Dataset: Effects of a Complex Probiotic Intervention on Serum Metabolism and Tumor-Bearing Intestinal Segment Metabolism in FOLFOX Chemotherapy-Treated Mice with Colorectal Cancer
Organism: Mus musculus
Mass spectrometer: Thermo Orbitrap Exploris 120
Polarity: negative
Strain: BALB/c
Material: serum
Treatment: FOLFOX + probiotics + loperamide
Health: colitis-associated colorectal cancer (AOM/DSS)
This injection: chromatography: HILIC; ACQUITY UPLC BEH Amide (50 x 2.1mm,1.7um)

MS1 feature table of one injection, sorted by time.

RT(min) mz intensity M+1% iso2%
2.89 125.006 1.3e6 - -
2.89 1124.120 1.2e6 69 49
2.89 874.593 4.3e5 - -
2.89 1063.113 4.0e5 - -
2.89 374.035 3.4e5 - -
2.89 199.072 3.3e5 - -
2.89 338.011 1.8e5 - -
2.89 1010.097 1.7e5 - -
2.89 307.139 1.6e5 - -
2.89 474.108 1.6e5 - -
2.89 81.953 1.6e5 - -
2.89 886.081 1.5e5 - -
2.89 89.020 1.4e5 - -
2.89 1074.104 1.1e5 - -
2.89 269.211 9.3e4 - -
2.89 381.083 9.3e4 - -
2.89 430.952 8.4e4 - -
2.89 128.007 6.6e4 - -
2.89 80.965 6.2e4 - -
2.89 486.997 4.5e4 - -
2.90 124.002 1.5e6 - -
2.90 124.001 1.2e6 - -
2.90 665.163 7.9e5 - -
2.90 303.232 7.4e5 23 -
2.90 286.059 5.9e5 - -
2.90 771.059 3.8e5 - -
2.90 411.981 3.7e5 - -
2.90 327.232 2.6e5 - -
2.90 787.031 2.6e5 - -
2.90 912.045 2.4e5 - -
2.90 181.000 2.3e5 - -
2.90 242.077 1.8e5 - -
2.90 166.028 1.4e5 - -
2.90 898.069 1.3e5 - -
2.90 1022.087 1.3e5 - -
2.90 154.017 1.0e5 - -
2.90 331.082 9.6e4 - -
2.90 664.013 8.3e4 - -
2.90 253.118 7.5e4 - -
2.90 133.050 6.6e4 - -
2.90 79.955 4.8e4 - -
2.91 141.016 1.7e6 - -
2.91 181.028 1.4e6 - -
2.91 492.118 9.1e5 17 6
2.91 403.101 7.0e5 - -
2.91 211.038 5.7e5 - -
2.91 125.004 5.7e5 - -
2.91 521.032 5.4e5 - -
2.91 281.995 5.4e5 - -
2.91 555.153 3.9e5 24 -
2.91 396.004 3.6e5 24 -
2.91 537.005 3.6e5 - -
2.91 809.014 2.3e5 - -
2.91 491.122 2.2e5 - -
2.91 227.128 1.6e5 - -
2.91 668.028 1.5e5 - -
2.91 173.081 1.3e5 - -
2.91 331.011 1.0e5 - -
2.91 106.980 9.5e4 - -
2.91 158.045 9.1e4 - -
2.91 539.001 9.0e4 - -
2.91 166.017 8.9e4 - -
2.91 212.034 8.9e4 - -
2.91 335.108 8.0e4 - -
2.91 413.289 6.8e4 - -
2.91 188.056 6.5e4 - -
2.92 85.029 1.5e6 6 -
2.92 87.008 1.3e6 - -
2.92 695.174 1.2e6 - -
2.92 124.014 9.9e5 - -
2.92 286.977 9.0e5 - -
2.92 95.013 8.0e5 - -
2.92 359.118 7.4e5 - -
2.92 125.024 7.0e5 - -
2.92 83.013 5.3e5 - -
2.92 206.010 5.1e5 - -
2.92 218.032 5.0e5 - -
2.92 274.140 4.9e5 - -
2.92 73.029 4.7e5 - -
2.92 128.034 3.9e5 - -
2.92 484.132 3.8e5 - -
2.92 116.928 3.2e5 - -
2.92 173.056 2.9e5 - -
2.92 124.017 2.7e5 - -
2.92 97.029 2.5e5 - -
2.92 554.156 2.3e5 - -
2.92 272.999 2.2e5 - -
2.92 268.066 2.2e5 - -
2.92 115.040 2.0e5 - -
2.92 147.029 2.0e5 - -
2.92 185.056 2.0e5 - -
2.92 364.090 1.9e5 - -
2.92 210.016 1.9e5 - -
2.92 75.008 1.8e5 - -
2.92 215.045 1.8e5 - -
2.92 190.071 1.6e5 - -
2.92 221.983 1.5e5 - -
2.92 255.071 1.5e5 - -
2.92 242.034 1.4e5 - -
2.92 428.991 1.4e5 - -
2.92 288.973 1.2e5 - -
2.92 245.059 1.2e5 - -
2.92 321.066 1.2e5 - -
2.92 435.295 1.1e5 - -
2.92 94.980 1.1e5 - -
2.92 125.900 1.1e5 - -
2.92 99.045 1.1e5 - -
2.92 251.095 1.1e5 - -
2.92 236.970 8.7e4 - -
2.92 276.090 8.5e4 - -
2.92 425.109 7.8e4 - -
2.92 461.311 7.6e4 - -
2.92 460.140 7.3e4 - -
2.92 163.024 6.7e4 - -
2.92 81.034 6.5e4 - -
2.92 177.990 6.1e4 - -
2.92 285.082 5.9e4 - -
2.92 117.055 4.8e4 - -
2.93 546.170 9.8e5 - -
2.93 326.108 7.1e5 - -
2.93 221.066 6.6e5 11 -
2.93 105.019 4.7e5 - -
2.93 226.082 2.9e5 - -
2.93 103.003 2.8e5 - -
2.93 116.035 2.4e5 - -
2.93 202.071 2.4e5 - -
2.93 363.998 2.0e5 - -
2.93 204.087 1.8e5 - -
2.93 329.027 1.3e5 - -
2.93 142.014 9.7e4 - -
2.93 133.014 8.8e4 - -
2.93 253.056 7.3e4 - -
2.93 231.978 6.0e4 - -
2.93 91.777 5.9e4 - -
2.93 204.055 4.6e4 - -
2.95 326.144 3.0e5 - -
2.95 102.056 2.5e5 - -
2.95 234.975 1.5e5 - -
2.95 267.232 1.3e5 - -
2.95 199.010 8.7e4 - -
2.96 208.984 7.1e5 - -
2.96 119.975 2.4e5 - -
2.96 155.001 2.0e5 - -
2.96 301.201 1.8e5 - -
2.96 452.082 1.7e5 - -
2.96 203.022 1.7e5 - -
2.96 302.072 1.6e5 - -
2.96 858.543 1.6e5 45 -
2.96 261.027 1.5e5 - -
2.96 134.865 1.5e5 - -
2.96 365.088 1.1e5 - -
2.96 333.057 1.1e5 - -
2.96 314.064 1.0e5 - -
2.96 224.958 8.0e4 - -
2.96 136.862 6.7e4 - -
2.96 457.136 6.6e4 - -
2.97 341.083 1.1e6 12 -
2.97 213.012 9.5e5 - -
2.97 245.113 5.4e5 - -
2.97 323.134 4.1e5 - -
2.97 274.060 3.7e5 - -
2.97 132.867 1.9e5 - -
2.97 325.087 1.7e5 - -
2.97 157.025 1.6e5 - -
2.97 407.130 1.3e5 - -
2.97 217.082 1.3e5 - -
2.97 267.009 1.0e5 - -
2.97 293.068 1.0e5 - -
2.97 398.122 7.8e4 - -
2.97 117.068 7.1e4 - -
2.97 425.123 6.2e4 - -
2.97 380.100 4.6e4 - -
2.97 118.992 3.8e4 - -
2.98 273.145 2.1e5 - -
2.98 258.082 1.7e5 - -
2.98 294.178 5.7e4 - -
2.98 337.093 5.4e4 - -
2.98 335.078 5.1e4 - -
2.99 199.037 1.4e6 - -
2.99 735.907 4.0e5 80 -
2.99 260.022 3.2e5 - -
2.99 162.939 2.0e5 - -
2.99 307.083 1.6e5 - -
2.99 378.240 1.0e5 - -
3.00 736.914 7.3e5 72 -
3.00 766.925 6.1e5 83 -
3.00 328.106 6.1e5 14 -
3.00 360.129 2.1e5 - -
3.00 769.948 1.9e5 78 -
3.00 768.939 1.7e5 - -
3.01 180.066 1.5e6 12 -
3.01 279.091 1.2e5 - -
3.01 106.041 5.2e4 - -
3.01 216.027 3.8e4 - -
3.03 313.113 1.3e6 13 -
3.03 244.058 1.2e6 9 8
3.03 370.171 8.2e5 - -
3.03 411.090 5.8e5 - -
3.03 278.043 5.5e5 - -
3.03 303.077 5.2e5 - -
3.03 218.021 4.7e5 - -
3.03 217.022 4.6e5 - -
3.03 198.074 3.1e5 - -
3.03 223.081 2.8e5 - -
3.03 177.040 2.4e5 - -
3.03 412.955 2.2e5 - -
3.03 179.038 1.8e5 - -
3.03 467.059 1.5e5 - -
3.03 377.209 1.5e5 - -
3.03 200.032 1.3e5 - -
3.03 565.037 1.2e5 - -
3.03 379.224 1.1e5 - -
3.03 494.956 1.1e5 - -
3.03 285.121 1.1e5 - -
3.03 235.121 1.1e5 - -
3.03 465.968 8.9e4 - -
3.03 376.019 8.9e4 - -
3.03 171.027 7.9e4 - -
3.03 367.991 7.3e4 - -
3.03 110.024 4.0e4 - -
3.03 172.038 4.0e4 - -
3.04 408.910 1.9e6 9 27
3.04 646.873 1.6e6 13 -
3.04 187.001 1.6e6 - -
3.04 506.887 1.6e6 12 33
3.04 686.808 1.3e6 16 53
3.04 310.933 1.3e6 6 25
3.04 410.001 1.1e6 13 23
3.04 507.978 9.7e5 - -
3.04 246.020 9.5e5 - -
3.04 588.832 8.9e5 13 39
3.04 784.785 8.0e5 24 55
3.04 392.879 7.5e5 8 27
3.04 744.850 6.1e5 - -
3.04 294.902 6.0e5 - -
3.04 142.975 5.2e5 - -
3.04 490.855 5.0e5 10 42
3.04 114.980 4.5e5 - -
3.04 604.863 4.4e5 - -
3.04 434.946 4.3e5 - -
3.04 312.024 3.9e5 - -
3.04 605.957 3.5e5 - -
3.04 336.970 3.5e5 - -
3.04 882.761 3.5e5 - -
3.04 884.759 3.2e5 - -
3.04 509.977 3.0e5 - -
3.04 454.917 2.9e5 - -
3.04 158.969 2.9e5 - -
3.04 337.053 2.7e5 - -
3.04 228.063 2.5e5 - -
3.04 353.208 2.5e5 - -
3.04 980.738 2.1e5 - -
3.04 982.728 2.1e5 - -
3.04 532.923 2.1e5 - -
3.04 314.979 2.0e5 - -
3.04 510.932 2.0e5 - -
3.04 212.956 1.9e5 - -
3.04 238.993 1.9e5 - -
3.04 356.939 1.6e5 - -
3.04 436.905 1.5e5 - -
3.04 338.928 1.5e5 - -
3.04 172.985 1.3e5 - -
3.04 299.001 1.3e5 - -
3.04 381.240 1.2e5 - -
3.04 391.151 1.2e5 - -
3.04 630.901 1.2e5 - -
3.04 396.978 1.2e5 - -
3.04 188.999 1.2e5 - -
3.04 742.775 1.1e5 - -
3.04 452.900 1.1e5 - -
3.04 592.830 1.0e5 - -
3.04 413.975 1.0e5 - -
3.04 453.896 1.0e5 - -
3.04 199.001 9.6e4 - -
3.04 265.074 9.6e4 - -
3.04 886.735 9.3e4 - -
3.04 277.032 9.2e4 - -
3.04 840.752 9.0e4 - -
3.04 510.884 8.9e4 - -
3.04 670.835 8.0e4 - -
3.04 436.945 8.0e4 - -
3.04 299.098 7.9e4 - -
3.04 149.944 7.6e4 - -
3.04 215.014 7.2e4 - -
3.04 552.873 7.1e4 - -
3.04 608.910 6.6e4 - -
3.04 160.992 6.5e4 - -
3.04 171.006 6.3e4 - -
3.04 824.721 6.0e4 - -
3.04 248.994 5.9e4 - -
3.04 495.303 5.4e4 - -
3.04 591.807 4.8e4 - -
3.04 125.035 3.8e4 - -
3.04 380.256 3.7e4 - -
3.05 267.074 1.5e6 - -
3.05 407.986 1.4e6 - -
3.05 505.962 1.3e6 - -
3.05 242.043 9.7e5 - -
3.05 603.939 6.9e5 - -
3.05 310.009 4.6e5 - -
3.05 159.965 3.9e5 - -
3.05 409.984 3.0e5 - -
3.05 465.044 2.9e5 - -
3.05 128.071 2.9e5 - -
3.05 196.058 2.7e5 - -
3.05 463.952 2.2e5 - -
3.05 606.862 2.2e5 - -
3.05 368.155 2.2e5 - -
3.05 741.850 2.1e5 - -
3.05 648.849 2.1e5 40 71
3.05 249.025 2.0e5 - -
3.05 137.996 1.9e5 - -
3.05 561.929 1.6e5 - -
3.05 238.092 1.3e5 - -
3.05 99.008 1.3e5 - -
3.05 296.900 1.3e5 - -
3.05 276.030 1.3e5 - -
3.05 550.876 1.2e5 - -
3.05 209.066 1.2e5 - -
3.05 287.051 1.1e5 - -
3.05 643.874 1.0e5 - -
3.05 159.029 9.9e4 - -
3.05 137.024 9.1e4 - -
3.05 97.977 9.1e4 - -
3.05 207.050 9.1e4 - -
3.05 228.027 9.0e4 - -
3.05 283.105 8.9e4 - -
3.05 490.913 8.4e4 - -
3.05 984.707 8.2e4 - -
3.05 103.956 7.5e4 - -
3.05 447.921 7.2e4 - -
3.05 256.058 6.8e4 - -
3.05 132.946 6.3e4 - -
3.05 122.024 6.1e4 - -
3.05 144.066 5.6e4 - -
3.05 297.279 4.4e4 - -
3.05 327.056 4.0e4 - -
3.05 311.295 3.7e4 - -
3.06 294.118 1.5e6 10 -
3.06 278.087 8.7e5 - -
3.06 215.007 4.4e5 - -
3.06 119.016 4.3e5 - -
3.06 221.030 4.1e5 - -
3.06 714.895 3.7e5 - -
3.06 684.884 2.9e5 75 -
3.06 260.077 2.8e5 - -
3.06 188.082 2.2e5 - -
3.06 189.066 2.0e5 - -
3.06 217.011 1.9e5 - -
3.06 147.946 1.5e5 - -
3.06 262.092 1.4e5 - -
3.06 352.212 1.2e5 - -
3.06 221.154 1.2e5 - -
3.06 644.798 1.1e5 - -
3.06 292.103 9.1e4 - -
3.06 545.897 9.0e4 - -
3.06 235.083 8.8e4 - -
3.06 154.061 6.1e4 - -
3.06 140.035 6.0e4 - -
3.06 148.040 5.9e4 - -
3.06 170.022 5.9e4 - -
3.06 223.027 5.7e4 - -
3.06 145.098 5.6e4 - -
3.06 156.052 5.1e4 - -
3.06 111.031 4.9e4 - -
3.07 135.029 1.5e5 - -
3.07 349.944 8.9e4 - -
3.07 137.046 4.9e4 - -
3.07 726.745 4.3e4 - -
3.08 283.067 1.2e6 12 -
3.08 381.044 1.7e5 - -
3.08 350.868 1.5e5 - -
3.08 363.073 1.0e5 - -
3.08 546.822 8.7e4 - -
3.08 154.036 7.7e4 - -
3.08 548.820 4.3e4 - -
3.08 115.003 4.1e4 - -
3.08 94.980 3.9e4 - -
3.08 139.026 3.9e4 - -
3.08 301.216 3.5e4 - -
3.08 255.250 3.4e4 - -
3.09 448.845 1.1e5 - -
3.09 125.900 8.2e4 - -
3.09 252.892 7.6e4 - -
3.09 133.050 7.1e4 - -
3.09 530.791 6.0e4 - -
3.09 628.768 5.1e4 - -
3.09 255.239 5.0e4 - -
3.09 160.061 4.5e4 - -
3.09 162.982 4.2e4 - -
3.09 352.866 4.0e4 - -
3.09 112.988 3.4e4 - -
3.09 590.810 3.3e4 - -
3.09 255.246 2.9e4 - -
3.11 187.072 2.5e5 - -
3.11 345.227 2.4e5 - -
3.11 236.860 1.3e5 - -
3.11 334.837 1.1e5 - -
3.11 139.051 8.8e4 - -
3.11 432.814 7.4e4 - -
